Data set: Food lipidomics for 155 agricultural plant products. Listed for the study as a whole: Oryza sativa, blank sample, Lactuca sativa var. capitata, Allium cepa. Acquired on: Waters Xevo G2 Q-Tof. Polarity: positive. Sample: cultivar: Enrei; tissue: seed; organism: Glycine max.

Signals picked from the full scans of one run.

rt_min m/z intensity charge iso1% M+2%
2.78 115.077 6.3e2 - - -
2.78 225.188 5.9e2 - - -
2.79 830.538 2.0e3 - - -
2.79 225.109 9.3e2 - - -
2.79 271.271 8.2e2 - - -
2.79 155.070 8.0e2 - - -
2.79 123.080 5.9e2 - - -
2.79 239.127 8.2e2 - - -
2.79 392.280 7.0e2 - - -
2.80 288.183 1.1e3 - - -
2.80 195.125 1.0e3 - - -
2.80 213.151 6.9e2 - - -
2.80 119.091 6.7e2 - - -
2.80 199.172 6.1e2 - - -
2.80 215.125 1.1e3 - - -
2.80 185.081 9.1e2 - - -
2.80 255.203 6.2e2 - - -
2.80 253.180 6.1e2 - - -
2.80 239.164 5.6e2 - - -
2.81 171.102 1.1e3 - - -
2.81 223.130 9.8e2 - - -
2.81 131.073 9.1e2 - - -
2.81 195.138 7.8e2 - - -
2.81 265.144 6.7e2 - - -
2.81 157.090 9.4e2 - - -
2.81 276.147 8.2e2 - - -
2.81 269.134 7.6e2 - - -
2.81 816.574 1.0e3 1 39 -
2.81 269.136 9.9e2 - - -
2.81 284.293 7.7e2 - - -
2.81 262.168 7.6e2 - - -
2.82 830.551 1.8e3 - - -
2.82 395.369 1.3e3 - - -
2.82 185.119 9.2e2 - - -
2.82 139.075 7.7e2 - - -
2.82 288.178 7.6e2 - - -
2.82 211.098 8.4e2 - - -
2.82 146.981 8.3e2 - - -
2.82 243.121 6.8e2 - - -
2.82 201.117 5.7e2 - - -
2.83 814.547 1.4e3 - - -
2.83 267.154 9.8e2 - - -
2.83 816.562 9.0e2 1 44 -
2.83 209.118 8.3e2 - - -
2.83 271.153 7.0e2 - - -
2.83 153.091 9.3e2 - - -
2.83 193.144 7.0e2 - - -
2.84 213.111 1.1e3 - - -
2.84 246.167 9.4e2 - - -
2.84 153.094 6.5e2 - - -
2.84 311.299 6.0e2 - - -
2.84 392.289 1.1e3 - - -
2.84 830.542 9.3e2 - - -
2.84 195.106 9.0e2 - - -
2.84 253.143 8.1e2 - - -
2.84 229.141 8.0e2 - - -
2.84 283.151 7.1e2 - - -
2.84 173.078 6.8e2 - - -
2.85 123.082 8.4e2 - - -
2.85 385.349 8.4e2 - - -
2.85 129.104 1.2e3 - - -
2.85 244.157 7.8e2 - - -
2.85 239.150 7.6e2 - - -
2.85 288.184 7.4e2 - - -
2.85 353.341 6.6e2 - - -
2.86 274.166 9.1e2 - - -
2.86 832.558 8.6e2 - - -
2.86 255.196 7.5e2 - - -
2.86 209.106 5.8e2 - - -
2.86 255.123 5.7e2 - - -
2.86 144.982 1.6e3 - - -
2.86 338.341 1.3e3 - - -
2.86 251.184 1.1e3 - - -
2.86 195.139 7.7e2 - - -
2.87 790.560 7.5e2 - - -
2.87 269.174 5.9e2 - - -
2.87 237.180 5.7e2 - - -
2.87 311.291 7.7e2 - - -
2.87 275.263 6.0e2 - - -
2.87 195.122 5.8e2 - - -
2.87 139.110 5.5e2 - - -
2.88 284.289 1.1e3 - - -
2.88 272.145 7.3e2 - - -
2.88 255.127 6.8e2 - - -
2.88 225.112 9.5e2 - - -
2.88 267.119 7.0e2 - - -
2.88 256.162 5.7e2 - - -
2.88 193.140 5.5e2 - - -
2.89 155.072 6.9e2 - - -
2.89 213.118 6.7e2 - - -
2.89 251.164 5.5e2 - - -
2.90 205.085 1.2e3 - - -
2.90 213.112 1.2e3 - - -
2.90 170.089 8.3e2 - - -
2.90 309.220 7.7e2 - - -
2.90 267.157 7.6e2 - - -
2.90 225.151 6.6e2 - - -
2.90 260.150 1.1e3 - - -
2.90 213.147 1.0e3 - - -
2.90 241.144 9.2e2 - - -
2.90 253.145 7.4e2 - - -
2.90 271.276 6.0e2 - - -
2.90 272.191 5.6e2 - - -
2.91 167.108 1.3e3 - - -
2.91 171.152 9.4e2 - - -
2.91 267.145 7.8e2 - - -
2.91 229.110 5.8e2 - - -
2.91 288.187 5.7e2 - - -
2.91 385.345 5.7e2 - - -
2.91 223.136 8.0e2 - - -
2.91 245.135 7.4e2 - - -
2.91 262.164 7.3e2 - - -
2.91 443.374 6.7e2 - - -
2.91 265.144 5.5e2 - - -
2.92 227.206 8.0e2 - - -
2.92 255.121 7.9e2 - - -
2.92 209.154 6.2e2 - - -
2.92 205.089 2.0e3 - - -
2.92 244.188 1.6e3 - - -
2.92 384.352 1.2e3 - - -
2.92 246.171 9.6e2 - - -
2.92 227.165 6.1e2 - - -
2.92 276.140 5.8e2 - - -
2.93 229.196 1.1e3 - - -
2.93 111.081 8.4e2 - - -
2.93 612.474 8.3e2 - - -
2.93 274.161 8.2e2 - - -
2.93 115.075 7.7e2 - - -
2.93 183.136 7.2e2 - - -
2.93 816.578 6.0e2 - - -
2.93 408.309 5.8e2 - - -
2.93 139.077 5.6e2 - - -
2.93 244.193 1.6e3 - - -
2.93 209.118 9.4e2 - - -
2.93 185.088 6.0e2 - - -
2.94 144.987 1.2e3 - - -
2.94 246.166 1.1e3 - - -
2.94 269.243 7.4e2 - - -
2.94 130.159 6.8e2 - - -
2.94 227.201 6.5e2 - - -
2.94 311.294 6.0e2 - - -
2.94 181.122 5.8e2 - - -
2.95 251.181 1.1e3 - - -
2.95 121.124 7.9e2 - - -
2.95 155.070 6.1e2 - - -
2.95 185.116 1.2e3 - - -
2.95 115.082 5.6e2 - - -
2.96 197.118 1.2e3 - - -
2.96 658.483 8.5e2 - - -
2.96 302.197 7.4e2 - - -
2.96 211.096 7.4e2 - - -
2.96 392.289 9.7e2 - - -
2.96 153.089 7.3e2 - - -
2.96 276.144 6.1e2 - - -
2.97 229.144 1.4e3 - - -
2.97 171.148 1.4e3 - - -
2.97 255.159 1.1e3 - - -
2.97 253.145 9.6e2 - - -
2.97 187.098 7.8e2 - - -
2.97 318.191 7.6e2 - - -
2.97 338.338 7.1e2 - - -
2.97 269.249 7.1e2 - - -
2.98 188.958 1.8e3 - - -
2.98 288.185 1.0e3 - - -
2.98 209.113 9.6e2 - - -
2.98 141.089 9.4e2 - - -
2.98 217.115 8.6e2 - - -
2.98 129.099 7.5e2 - - -
2.98 199.134 6.4e2 - - -
2.98 419.313 6.1e2 - - -
2.98 276.180 5.6e2 - - -
2.98 790.556 1.3e3 1 46 -
2.98 295.185 1.1e3 - - -
2.98 185.083 6.6e2 - - -
2.98 338.345 6.0e2 - - -
2.98 211.132 1.7e3 - - -
2.98 806.553 1.4e3 1 72 -
2.98 163.130 7.1e2 - - -
2.98 246.171 6.8e2 - - -
2.99 155.110 1.3e3 - - -
2.99 201.113 1.3e3 - - -
2.99 251.189 1.2e3 - - -
2.99 239.124 1.1e3 - - -
2.99 197.114 8.4e2 - - -
2.99 274.165 6.4e2 - - -
2.99 807.570 6.3e2 - - -
2.99 225.151 7.7e2 - - -
2.99 269.174 7.4e2 - - -
3.00 255.197 7.7e2 - - -
3.00 311.293 7.4e2 - - -
3.00 237.150 6.6e2 - - -
3.00 255.128 6.3e2 - - -
3.00 818.531 6.2e2 - - -
3.00 123.082 1.2e3 - - -
3.00 213.113 8.3e2 - - -
3.00 173.078 8.2e2 - - -
3.00 269.137 8.1e2 - - -
3.00 211.093 6.4e2 - - -
3.00 419.321 6.2e2 - - -
3.00 207.141 6.2e2 - - -
3.01 795.515 9.6e2 - - -
3.01 241.146 8.5e2 - - -
3.01 293.175 6.9e2 - - -
3.01 227.201 6.6e2 - - -
3.01 171.102 1.5e3 - - -
3.01 139.044 1.1e3 - - -
3.01 293.184 8.7e2 - - -
3.01 288.179 8.0e2 - - -
3.01 195.102 6.3e2 - - -
3.02 244.153 1.1e3 - - -
3.02 225.112 1.0e3 - - -
3.02 806.543 8.9e2 - - -
3.02 281.174 6.2e2 - - -
3.02 141.093 9.0e2 - - -
3.02 193.145 8.8e2 - - -
3.02 193.120 7.9e2 - - -
3.02 137.095 5.8e2 - - -
3.02 215.129 8.2e2 - - -
3.02 102.093 6.3e2 - - -
3.02 253.181 5.8e2 - - -
3.03 310.311 1.7e3 - - -
3.03 239.130 1.0e3 - - -
3.03 197.122 8.8e2 - - -
3.03 226.184 7.0e2 - - -
3.03 867.526 6.3e2 - - -
3.03 151.097 1.2e3 - - -
3.03 253.145 8.2e2 - - -
3.03 195.119 6.9e2 - - -
3.03 262.170 6.4e2 - - -
3.03 873.509 5.7e2 - - -
3.04 183.102 1.7e3 - - -
3.04 115.076 9.7e2 - - -
3.04 851.532 7.6e2 - - -
3.04 156.076 6.6e2 - - -
3.04 146.981 5.8e2 - - -
3.04 849.509 1.5e3 - - -
3.04 884.546 1.0e3 - - -
3.04 201.113 7.6e2 - - -
3.04 754.489 7.6e2 - - -
3.04 816.557 7.3e2 - - -
3.04 818.590 6.4e2 - - -
3.05 205.088 1.1e3 - - -
3.05 195.137 9.4e2 - - -
3.05 199.097 9.1e2 - - -
3.05 155.070 7.9e2 - - -
3.05 187.097 6.7e2 - - -
3.05 269.248 6.6e2 - - -
3.05 285.174 5.9e2 - - -
3.05 229.147 1.0e3 - - -
3.05 199.167 8.0e2 - - -
3.05 866.526 7.7e2 - - -
3.05 280.161 5.7e2 - - -
3.06 815.561 9.0e2 - - -
3.06 239.125 7.0e2 - - -
3.06 139.078 6.9e2 - - -
3.06 195.099 6.9e2 - - -
3.06 225.147 6.6e2 - - -
3.06 818.576 6.6e2 - - -
3.06 833.559 6.4e2 - - -
3.06 185.084 6.4e2 - - -
3.06 190.958 1.7e3 - - -
3.06 285.164 8.0e2 - - -
3.06 269.172 7.4e2 - - -
3.06 197.155 7.0e2 - - -
3.06 127.077 5.7e2 - - -
3.06 228.195 2.1e3 - - -
3.06 211.135 1.5e3 - - -
3.06 381.293 8.3e2 - - -
3.06 770.496 8.2e2 - - -
3.06 257.208 8.1e2 - - -
3.06 736.484 7.7e2 - - -
3.06 234.134 6.8e2 - - -
3.06 413.263 6.3e2 - - -
3.06 125.060 6.3e2 - - -
3.06 280.166 6.2e2 - - -
3.07 255.158 1.3e3 - - -
3.07 141.090 1.2e3 - - -
3.07 119.090 7.9e2 - - -
3.07 832.551 7.8e2 - - -
3.07 269.245 9.9e2 - - -
3.07 157.085 9.2e2 - - -
3.07 197.118 8.7e2 - - -
3.07 244.153 8.5e2 - - -
3.08 381.349 1.7e3 1 36 -
3.08 195.125 6.7e2 - - -
3.08 139.042 1.0e3 - - -
3.08 123.081 9.9e2 - - -
3.08 187.132 6.2e2 - - -
3.09 241.144 1.1e3 - - -
3.09 188.963 8.5e2 - - -
3.09 393.295 7.3e2 - - -
3.09 850.536 6.2e2 - - -
3.10 599.366 1.4e3 - - -
3.10 188.954 1.2e3 - - -
3.10 185.116 1.1e3 - - -
3.10 875.509 8.0e2 - - -
3.10 420.315 7.5e2 - - -
3.11 167.111 1.1e3 - - -
3.11 371.308 8.0e2 - - -
3.11 111.083 6.7e2 - - -
3.12 201.116 8.0e2 - - -
3.12 165.092 5.6e2 - - -
3.13 153.092 7.1e2 - - -
3.13 271.195 5.9e2 - - -
3.13 265.145 5.6e2 - - -
3.14 336.325 1.7e3 - - -
3.14 709.476 1.1e3 1 36 -
3.14 288.180 1.0e3 - - -
3.14 725.477 7.8e2 - - -
3.14 726.492 6.6e2 - - -
3.16 780.555 1.2e3 - - -
3.16 253.140 7.6e2 - - -
3.16 195.103 6.4e2 - - -
3.16 781.549 6.1e2 - - -
3.16 245.143 5.9e2 - - -
3.16 283.158 5.7e2 - - -
3.17 524.396 6.8e2 - - -
3.19 261.150 2.1e3 - - -
3.19 772.534 2.1e3 - - -
3.19 450.346 2.0e3 - - -
3.19 478.348 1.2e3 - - -
3.22 803.534 1.5e3 1 52 -
3.22 836.529 1.3e3 - - -
3.22 311.290 1.2e3 - - -
3.22 209.082 9.0e2 - - -
3.22 113.132 7.3e2 - - -
3.22 274.170 6.0e2 - - -
3.22 408.310 5.8e2 - - -
3.24 139.049 1.1e3 - - -
3.24 479.354 6.9e2 - - -
3.24 664.517 6.5e2 - - -
3.25 756.515 1.2e3 - - -
3.25 157.087 8.5e2 - - -
3.25 246.174 7.9e2 - - -
3.25 211.098 6.2e2 - - -
3.25 988.694 6.1e2 - - -
3.26 239.130 8.3e2 - - -
3.26 302.190 6.7e2 - - -
3.28 269.144 7.4e2 - - -
3.28 479.345 5.7e2 - - -
3.29 613.388 1.2e3 1 45 -
3.29 267.148 1.2e3 - - -
3.29 754.491 8.7e2 - - -
3.29 197.118 8.4e2 - - -
3.29 114.091 7.0e2 - - -
3.29 756.497 6.9e2 - - -
3.30 253.147 9.0e2 - - -
3.31 228.195 2.0e3 - - -
3.31 213.148 7.5e2 - - -
3.31 814.545 6.7e2 - - -
3.31 701.459 6.3e2 - - -
3.31 422.336 5.9e2 - - -
3.32 171.104 1.0e3 - - -
3.32 255.161 8.5e2 - - -
3.32 134.117 5.5e2 - - -
3.33 727.493 1.4e3 - - -
3.33 744.517 1.4e3 - - -
3.34 171.147 1.0e3 - - -
3.34 267.154 8.9e2 - - -
3.34 246.171 6.1e2 - - -
3.34 193.124 5.6e2 - - -
3.37 601.389 1.6e3 - - -
3.37 151.099 7.8e2 - - -
3.37 239.127 7.0e2 - - -
3.37 187.136 5.6e2 - - -
3.39 667.533 1.8e3 - - -
3.39 739.504 9.9e2 - - -
3.39 141.092 7.6e2 - - -
3.39 478.360 6.2e2 - - -
3.39 211.099 6.2e2 - - -
3.42 598.429 1.8e3 - - -
3.42 613.389 1.7e3 - - -
3.42 393.287 1.3e3 - - -
3.42 171.151 1.1e3 - - -
3.45 260.146 1.2e3 - - -
3.45 187.099 8.0e2 - - -
3.45 129.105 7.6e2 - - -
3.45 225.112 7.6e2 - - -
3.45 702.530 7.1e2 - - -
3.45 185.121 6.2e2 - - -
3.47 201.112 9.7e2 - - -
3.47 139.053 6.7e2 - - -
3.47 187.095 6.2e2 - - -
3.47 102.092 6.2e2 - - -
3.47 253.179 5.6e2 - - -
3.49 251.182 1.1e3 - - -
3.49 209.119 9.1e2 - - -
3.49 213.114 8.7e2 - - -
3.49 228.131 8.7e2 - - -
3.49 642.547 6.2e2 - - -
3.53 803.596 1.0e3 - - -
3.53 244.155 8.4e2 - - -
3.53 269.138 6.7e2 - - -
3.56 450.351 1.5e3 - - -
3.56 464.372 1.0e3 - - -
3.56 422.332 8.7e2 - - -
3.56 223.131 7.4e2 - - -
3.56 262.166 6.9e2 - - -
3.57 551.423 2.2e3 - - -
3.57 477.372 1.0e3 - - -
